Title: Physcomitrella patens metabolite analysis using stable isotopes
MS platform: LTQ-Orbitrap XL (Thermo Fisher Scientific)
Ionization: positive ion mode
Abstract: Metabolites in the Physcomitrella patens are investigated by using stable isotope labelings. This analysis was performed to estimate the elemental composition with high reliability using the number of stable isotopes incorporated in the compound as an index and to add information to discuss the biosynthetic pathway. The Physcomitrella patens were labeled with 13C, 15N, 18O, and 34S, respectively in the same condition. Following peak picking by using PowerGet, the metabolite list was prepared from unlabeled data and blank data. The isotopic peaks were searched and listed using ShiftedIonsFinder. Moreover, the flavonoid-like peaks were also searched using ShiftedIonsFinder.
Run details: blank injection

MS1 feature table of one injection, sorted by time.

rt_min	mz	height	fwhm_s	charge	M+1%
53.50	188.625	8.0e3	40	-	-
53.50	425.215	7.8e3	40	-	-
53.50	439.230	7.6e3	13	-	-
53.50	188.631	7.5e3	24	-	-
53.50	728.604	7.5e3	24	-	-
53.50	188.623	7.4e3	16	-	-
53.50	463.273	7.0e3	29	-	-
53.50	628.442	7.0e3	29	-	-
53.50	355.322	6.8e3	21	-	-
53.50	740.568	6.4e3	16	-	-
53.50	500.307	6.0e3	40	-	-
53.50	786.573	6.0e3	27	-	-
53.55	742.619	7.6e3	21	-	-
53.59	554.317	8.8e3	138	-	-
53.59	624.359	8.1e3	58	-	-
53.64	670.525	1.4e4	208	-	-
53.64	472.363	1.0e4	106	-	-
53.64	462.233	7.9e3	48	-	-
53.64	396.259	7.7e3	19	-	-
53.68	572.489	1.2e4	235	-	-
53.68	728.567	1.2e4	245	-	-
53.68	668.546	1.1e4	186	-	-
53.68	716.531	1.1e4	146	-	-
53.68	474.343	1.0e4	50	-	-
53.68	574.322	9.7e3	106	-	-
53.68	830.599	9.4e3	27	-	-
53.68	582.349	9.3e3	233	-	-
53.68	500.322	9.0e3	64	-	-
53.68	560.307	8.2e3	21	-	-
53.68	498.452	7.9e3	93	-	-
53.68	732.526	7.0e3	19	-	-
53.68	646.416	6.9e3	24	-	-
53.68	622.343	6.9e3	45	-	-
53.68	754.583	6.5e3	66	-	-
53.68	638.375	6.3e3	26	-	-
53.73	514.447	1.3e4	82	-	-
53.77	440.249	9.2e3	61	-	-
53.77	372.238	8.5e3	32	-	-
53.81	604.333	8.4e3	42	-	-
53.81	526.410	8.0e3	77	-	-
